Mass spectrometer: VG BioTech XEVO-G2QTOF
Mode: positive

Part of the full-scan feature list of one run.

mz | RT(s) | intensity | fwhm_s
269.232 | 377 | 2.6e2 | 3
609.258 | 377 | 1.9e2 | 5
184.988 | 377 | 1.5e2 | 3
243.206 | 377 | 1.3e2 | 3
269.227 | 377 | 4.9e2 | 5
123.078 | 377 | 3.8e2 | 5
243.215 | 377 | 2.9e2 | 1
201.161 | 377 | 2.9e2 | 2
163.147 | 377 | 2.0e2 | 3
470.249 | 377 | 1.9e2 | 3
237.183 | 377 | 1.7e2 | 3
295.230 | 377 | 1.5e2 | 8
133.103 | 377 | 1.5e2 | 8
471.273 | 377 | 7.0e2 | 2
453.256 | 377 | 6.9e2 | 2
269.220 | 377 | 4.0e2 | 2
489.261 | 377 | 3.3e2 | 2
465.228 | 377 | 2.3e2 | 12
609.278 | 377 | 2.0e2 | 3
365.145 | 377 | 1.9e2 | 3
123.119 | 377 | 1.8e2 | 1
109.101 | 377 | 1.6e2 | 3
190.953 | 377 | 1.5e2 | 2
241.216 | 378 | 4.8e2 | 4
447.217 | 378 | 3.6e2 | 3
472.265 | 378 | 2.8e2 | 3
527.224 | 378 | 2.3e2 | 4
223.205 | 378 | 2.3e2 | 3
535.284 | 378 | 2.1e2 | 2
224.164 | 378 | 1.7e2 | 4
528.289 | 378 | 1.4e2 | 2
135.079 | 378 | 1.3e2 | 4
489.273 | 378 | 3.4e2 | 5
470.256 | 378 | 2.3e2 | 1
270.228 | 378 | 2.0e2 | 3
436.257 | 378 | 1.9e2 | 4
588.343 | 378 | 1.9e2 | 2
268.179 | 378 | 1.8e2 | 1
560.300 | 378 | 1.8e2 | 1
121.103 | 378 | 1.4e2 | 3
483.237 | 378 | 1.4e2 | 3
158.002 | 378 | 6.9e2 | 12
600.289 | 378 | 6.0e2 | 2
110.020 | 378 | 3.1e2 | 2
409.263 | 378 | 2.0e2 | 2
601.306 | 378 | 1.7e2 | 3
171.080 | 378 | 1.6e2 | 2
265.153 | 378 | 1.3e2 | 2
142.121 | 379 | 2.7e2 | 3
505.188 | 379 | 1.7e2 | 2
169.979 | 379 | 1.6e2 | 2
188.956 | 379 | 1.5e2 | 9
441.293 | 379 | 3.0e2 | 2
379.121 | 379 | 1.6e2 | 4
142.123 | 379 | 2.9e2 | 12
204.183 | 379 | 1.8e2 | 1
135.082 | 379 | 1.5e2 | 2
565.212 | 379 | 3.5e2 | 2
455.269 | 379 | 2.2e2 | 1
171.136 | 379 | 2.1e2 | 3
567.214 | 379 | 1.7e2 | 5
149.925 | 379 | 1.4e2 | 2
467.236 | 380 | 3.1e2 | 13
505.182 | 380 | 2.1e2 | 2
135.115 | 380 | 2.0e2 | 9
102.011 | 380 | 1.7e2 | 2
707.379 | 380 | 3.5e2 | 2
465.231 | 380 | 2.1e2 | 5
143.038 | 380 | 2.0e2 | 2
421.269 | 380 | 1.9e2 | 6
486.259 | 380 | 1.7e2 | 8
293.213 | 380 | 1.6e2 | 8
441.297 | 380 | 5.5e2 | 6
423.287 | 380 | 5.5e2 | 5
534.351 | 380 | 4.8e2 | 5
435.262 | 380 | 4.5e2 | 8
151.075 | 380 | 2.6e2 | 5
449.237 | 380 | 2.2e2 | 6
224.161 | 380 | 1.3e2 | 10
450.238 | 380 | 1.3e2 | 7
527.243 | 381 | 6.4e2 | 4
1015.516 | 381 | 5.5e2 | 6
535.343 | 381 | 4.5e2 | 4
454.256 | 381 | 4.2e2 | 6
648.324 | 381 | 3.4e2 | 6
295.226 | 381 | 3.1e2 | 3
170.090 | 381 | 2.8e2 | 7
545.263 | 381 | 2.5e2 | 3
571.357 | 381 | 1.9e2 | 6
751.418 | 381 | 1.6e2 | 5
248.237 | 381 | 1.5e2 | 7
1016.492 | 381 | 1.4e2 | 7
487.269 | 383 | 6.9e2 | 4
169.975 | 383 | 2.4e2 | 9
135.080 | 383 | 1.9e2 | 5
992.533 | 383 | 1.4e2 | 7
95.085 | 383 | 1.4e2 | 7
219.171 | 383 | 1.3e2 | 9
139.077 | 383 | 1.3e2 | 7
415.219 | 384 | 6.3e2 | 7
1013.500 | 384 | 3.9e2 | 6
1011.466 | 384 | 3.1e2 | 6
955.524 | 384 | 2.0e2 | 3
171.150 | 384 | 1.3e2 | 7
993.583 | 384 | 1.3e2 | 6
130.048 | 384 | 1.3e2 | 9
269.187 | 385 | 4.4e2 | 6
991.562 | 385 | 2.8e2 | 3
281.151 | 385 | 2.4e2 | 2
143.041 | 385 | 1.5e2 | 7
421.242 | 386 | 2.6e2 | 6
153.125 | 386 | 2.1e2 | 8
185.077 | 386 | 1.4e2 | 6
327.201 | 386 | 1.4e2 | 7
406.273 | 386 | 1.8e2 | 7
299.167 | 386 | 1.6e2 | 5
435.248 | 387 | 7.4e2 | 8
515.215 | 387 | 5.1e2 | 5
406.283 | 387 | 2.9e2 | 2
680.394 | 387 | 2.7e2 | 3
299.161 | 387 | 2.2e2 | 12
293.196 | 387 | 1.9e2 | 5
426.310 | 387 | 1.8e2 | 7
837.432 | 387 | 3.1e2 | 2
153.127 | 387 | 2.7e2 | 10
548.319 | 387 | 2.4e2 | 3
657.370 | 387 | 2.1e2 | 6
625.253 | 388 | 5.4e2 | 3
405.276 | 388 | 4.9e2 | 4
423.274 | 388 | 3.6e2 | 4
709.397 | 388 | 3.2e2 | 3
701.318 | 388 | 2.9e2 | 2
158.960 | 388 | 6.2e2 | 18
449.229 | 388 | 2.8e2 | 3
442.309 | 388 | 2.5e2 | 4
459.307 | 388 | 2.3e2 | 5
520.288 | 388 | 1.3e2 | 8
188.963 | 388 | 1.3e2 | 2
441.306 | 389 | 5.1e2 | 7
803.319 | 389 | 2.7e2 | 2
127.039 | 389 | 2.2e2 | 5
434.245 | 389 | 1.7e2 | 2
710.373 | 389 | 1.6e2 | 4
443.316 | 389 | 4.8e2 | 6
501.247 | 389 | 3.1e2 | 1
102.010 | 389 | 2.0e2 | 6
421.274 | 389 | 1.9e2 | 2
706.333 | 389 | 1.8e2 | 2
130.006 | 389 | 3.9e2 | 5
783.397 | 389 | 2.3e2 | 2
359.163 | 389 | 2.0e2 | 6
499.309 | 389 | 1.7e2 | 3
231.051 | 389 | 1.3e2 | 5
444.306 | 389 | 1.3e2 | 4
691.368 | 389 | 5.7e2 | 4
709.380 | 389 | 5.1e2 | 5
111.520 | 389 | 1.8e2 | 3
437.267 | 390 | 4.0e2 | 8
203.176 | 390 | 2.6e2 | 6
483.224 | 390 | 1.3e2 | 5
487.271 | 392 | 7.0e2 | 4
171.102 | 392 | 4.0e2 | 6
751.390 | 392 | 3.3e2 | 5
169.979 | 392 | 1.4e2 | 8
311.207 | 393 | 7.0e2 | 7
143.069 | 393 | 5.8e2 | 6
923.531 | 393 | 5.7e2 | 3
960.547 | 393 | 2.7e2 | 3
285.179 | 393 | 2.6e2 | 7
295.226 | 393 | 2.3e2 | 11
516.330 | 393 | 5.2e2 | 7
561.253 | 393 | 5.1e2 | 2
998.528 | 393 | 2.1e2 | 3
204.183 | 393 | 1.4e2 | 9
393.169 | 394 | 4.2e2 | 4
201.162 | 394 | 3.7e2 | 6
449.236 | 394 | 3.7e2 | 6
502.285 | 394 | 2.4e2 | 6
545.255 | 395 | 5.4e2 | 16
135.078 | 395 | 2.0e2 | 4
489.314 | 395 | 1.9e2 | 6
433.236 | 395 | 7.3e2 | 7
112.017 | 395 | 5.6e2 | 4
377.177 | 395 | 4.8e2 | 17
186.954 | 395 | 2.0e2 | 7
441.307 | 395 | 1.7e2 | 3
470.268 | 396 | 2.6e2 | 3
184.984 | 396 | 2.4e2 | 9
434.232 | 396 | 2.3e2 | 2
431.228 | 396 | 1.7e2 | 7
707.356 | 396 | 1.5e2 | 2
147.116 | 396 | 2.0e2 | 4
139.987 | 396 | 2.0e2 | 10
439.272 | 397 | 4.8e2 | 6
580.294 | 397 | 4.4e2 | 7
415.225 | 397 | 4.1e2 | 3
581.296 | 397 | 3.6e2 | 3
163.040 | 397 | 2.2e2 | 6
532.310 | 397 | 2.0e2 | 5
295.206 | 397 | 1.9e2 | 3
450.229 | 397 | 1.5e2 | 7
365.143 | 397 | 1.4e2 | 4
334.289 | 397 | 2.7e2 | 1
439.286 | 397 | 7.0e2 | 4
545.272 | 397 | 3.3e2 | 10
293.182 | 397 | 3.1e2 | 5
269.191 | 397 | 2.6e2 | 4
958.557 | 397 | 2.0e2 | 5
188.959 | 397 | 1.5e2 | 4
143.038 | 398 | 1.5e2 | 2
311.212 | 398 | 1.4e2 | 4
527.257 | 398 | 1.3e2 | 5
483.238 | 398 | 2.6e2 | 3
184.986 | 398 | 2.2e2 | 8
608.322 | 398 | 2.0e2 | 6
546.260 | 398 | 1.9e2 | 12
454.269 | 400 | 6.6e2 | 4
514.315 | 400 | 4.5e2 | 6
472.273 | 400 | 2.5e2 | 6
601.227 | 400 | 2.4e2 | 5
551.222 | 400 | 2.2e2 | 5
488.301 | 400 | 6.8e2 | 3
436.258 | 400 | 4.4e2 | 4
602.316 | 400 | 2.2e2 | 6
533.228 | 400 | 1.9e2 | 6
158.001 | 401 | 5.1e2 | 21
533.216 | 401 | 2.5e2 | 6
111.522 | 401 | 1.9e2 | 4
241.200 | 401 | 1.5e2 | 8
606.313 | 401 | 1.5e2 | 8
285.185 | 401 | 4.9e2 | 9
169.977 | 401 | 2.1e2 | 28
130.967 | 401 | 2.0e2 | 18
90.504 | 401 | 1.6e2 | 8
671.345 | 402 | 6.1e2 | 4
485.243 | 402 | 3.4e2 | 3
771.355 | 404 | 1.7e2 | 9
161.130 | 404 | 1.4e2 | 11
299.166 | 405 | 1.8e2 | 6
127.039 | 406 | 3.7e2 | 8
266.155 | 406 | 1.3e2 | 9
203.179 | 408 | 7.5e2 | 9
502.282 | 408 | 3.8e2 | 6
105.019 | 408 | 2.2e2 | 5
503.268 | 409 | 1.4e2 | 9
435.262 | 411 | 7.2e2 | 7
452.243 | 411 | 5.5e2 | 7
527.243 | 411 | 4.8e2 | 14
293.192 | 411 | 3.6e2 | 14
534.343 | 411 | 3.1e2 | 9
543.235 | 411 | 2.4e2 | 10
487.285 | 411 | 2.3e2 | 9
139.989 | 411 | 1.8e2 | 8
992.571 | 412 | 3.6e2 | 10
184.981 | 412 | 2.4e2 | 18
283.106 | 412 | 2.2e2 | 10
387.231 | 412 | 1.5e2 | 9
397.216 | 413 | 6.4e2 | 8
518.316 | 413 | 6.4e2 | 8
247.145 | 413 | 5.6e2 | 9
151.075 | 413 | 4.6e2 | 11
991.580 | 413 | 3.4e2 | 12
498.252 | 413 | 2.9e2 | 9
921.494 | 413 | 2.3e2 | 5
516.738 | 413 | 2.0e2 | 8
155.083 | 413 | 1.7e2 | 13
291.172 | 413 | 1.5e2 | 8
529.240 | 413 | 1.4e2 | 8
506.231 | 416 | 7.6e2 | 9
516.228 | 416 | 5.5e2 | 8
530.316 | 416 | 5.4e2 | 9
533.318 | 416 | 4.4e2 | 18
263.142 | 416 | 4.0e2 | 16
756.861 | 416 | 3.5e2 | 7
958.537 | 416 | 3.3e2 | 8
107.084 | 416 | 3.1e2 | 8
757.378 | 416 | 3.1e2 | 7
95.086 | 416 | 3.0e2 | 8
991.540 | 416 | 3.0e2 | 7
990.577 | 416 | 2.9e2 | 12
571.344 | 416 | 2.7e2 | 11
309.185 | 416 | 2.4e2 | 13
587.340 | 416 | 2.1e2 | 10
1034.569 | 416 | 1.3e2 | 8
284.605 | 417 | 7.5e2 | 8
284.108 | 417 | 7.4e2 | 10
281.154 | 417 | 5.3e2 | 10
937.528 | 417 | 4.7e2 | 13
305.113 | 417 | 3.7e2 | 9
497.220 | 417 | 3.0e2 | 8
283.628 | 417 | 1.7e2 | 10
675.265 | 419 | 6.7e2 | 8
634.329 | 419 | 2.0e2 | 13
953.501 | 419 | 2.0e2 | 12
285.602 | 419 | 1.6e2 | 11
505.293 | 420 | 5.7e2 | 20
996.509 | 420 | 5.4e2 | 8
996.491 | 421 | 6.2e2 | 11
417.244 | 421 | 4.5e2 | 8
472.281 | 421 | 4.1e2 | 12
958.565 | 421 | 3.8e2 | 9
130.008 | 421 | 2.9e2 | 6
509.236 | 423 | 5.2e2 | 7
112.519 | 423 | 1.3e2 | 22
293.213 | 424 | 3.0e2 | 3
517.342 | 424 | 2.5e2 | 5
455.283 | 424 | 2.1e2 | 5
443.311 | 424 | 1.9e2 | 5
143.038 | 424 | 1.4e2 | 5
685.313 | 424 | 1.6e2 | 2
91.504 | 424 | 1.3e2 | 7
128.950 | 424 | 1.3e2 | 7
529.255 | 425 | 2.0e2 | 7
111.521 | 425 | 1.6e2 | 2
324.214 | 425 | 1.4e2 | 5
516.344 | 425 | 1.9e2 | 1
130.967 | 425 | 1.7e2 | 5
188.959 | 425 | 1.7e2 | 8
447.211 | 425 | 1.6e2 | 4
185.156 | 425 | 1.6e2 | 9
504.303 | 425 | 6.8e2 | 4
530.310 | 425 | 4.9e2 | 2
158.961 | 425 | 4.6e2 | 12
149.134 | 425 | 1.7e2 | 7
502.275 | 426 | 5.3e2 | 4
423.288 | 426 | 3.0e2 | 2
523.204 | 426 | 2.4e2 | 3
139.991 | 426 | 2.0e2 | 4
447.229 | 426 | 1.5e2 | 5
502.285 | 427 | 4.9e2 | 9
184.985 | 427 | 3.7e2 | 7
487.285 | 427 | 3.3e2 | 4
525.238 | 427 | 2.5e2 | 4
214.090 | 427 | 1.5e2 | 4
523.213 | 427 | 1.5e2 | 7
158.002 | 427 | 5.1e2 | 27
976.543 | 427 | 2.5e2 | 3
111.518 | 427 | 2.0e2 | 4
327.199 | 427 | 1.7e2 | 5
465.230 | 427 | 1.7e2 | 3
263.139 | 427 | 1.5e2 | 3
284.108 | 427 | 1.3e2 | 2
142.120 | 428 | 3.3e2 | 3
972.534 | 428 | 2.8e2 | 3
139.986 | 428 | 2.7e2 | 15
147.932 | 428 | 2.2e2 | 3
990.555 | 428 | 1.9e2 | 3
468.242 | 428 | 1.6e2 | 4
450.238 | 428 | 1.4e2 | 5
311.199 | 428 | 4.2e2 | 4
485.264 | 428 | 3.8e2 | 4
487.258 | 428 | 3.4e2 | 5
203.183 | 428 | 2.2e2 | 3
1011.472 | 428 | 2.1e2 | 4
221.192 | 428 | 1.6e2 | 4
467.249 | 429 | 3.9e2 | 15
506.322 | 429 | 2.3e2 | 6
203.178 | 429 | 2.3e2 | 12
167.143 | 429 | 1.4e2 | 7
506.301 | 429 | 2.9e2 | 5
535.347 | 429 | 2.3e2 | 4
489.304 | 429 | 1.5e2 | 7
423.285 | 429 | 1.5e2 | 13
113.017 | 429 | 1.4e2 | 14
305.121 | 429 | 1.3e2 | 8
265.159 | 431 | 6.9e2 | 9
472.280 | 431 | 5.8e2 | 6
507.311 | 431 | 3.0e2 | 7
974.562 | 432 | 5.7e2 | 6
454.263 | 432 | 5.6e2 | 7
436.254 | 432 | 4.7e2 | 6
995.501 | 432 | 3.3e2 | 4
135.080 | 432 | 2.0e2 | 7
417.239 | 433 | 4.6e2 | 8
972.554 | 433 | 2.5e2 | 7
125.094 | 433 | 1.8e2 | 20
512.304 | 434 | 3.4e2 | 7
274.598 | 434 | 1.8e2 | 4
483.252 | 434 | 1.7e2 | 7
186.959 | 434 | 1.3e2 | 13
956.541 | 436 | 5.8e2 | 9
254.087 | 436 | 4.6e2 | 5
500.298 | 436 | 3.8e2 | 8
977.446 | 436 | 1.9e2 | 9
186.984 | 436 | 1.4e2 | 16
269.187 | 436 | 1.4e2 | 10
199.168 | 437 | 1.7e2 | 9
190.956 | 437 | 1.4e2 | 29
149.931 | 439 | 1.8e2 | 15
485.255 | 439 | 2.1e2 | 5
467.242 | 439 | 2.1e2 | 6
163.037 | 439 | 1.7e2 | 12
283.603 | 439 | 1.5e2 | 7
502.277 | 440 | 1.7e2 | 3
481.220 | 441 | 1.8e2 | 4
153.126 | 441 | 1.8e2 | 16
102.012 | 442 | 1.4e2 | 4
285.612 | 443 | 6.4e2 | 6
469.261 | 443 | 4.9e2 | 9
508.238 | 443 | 3.4e2 | 6
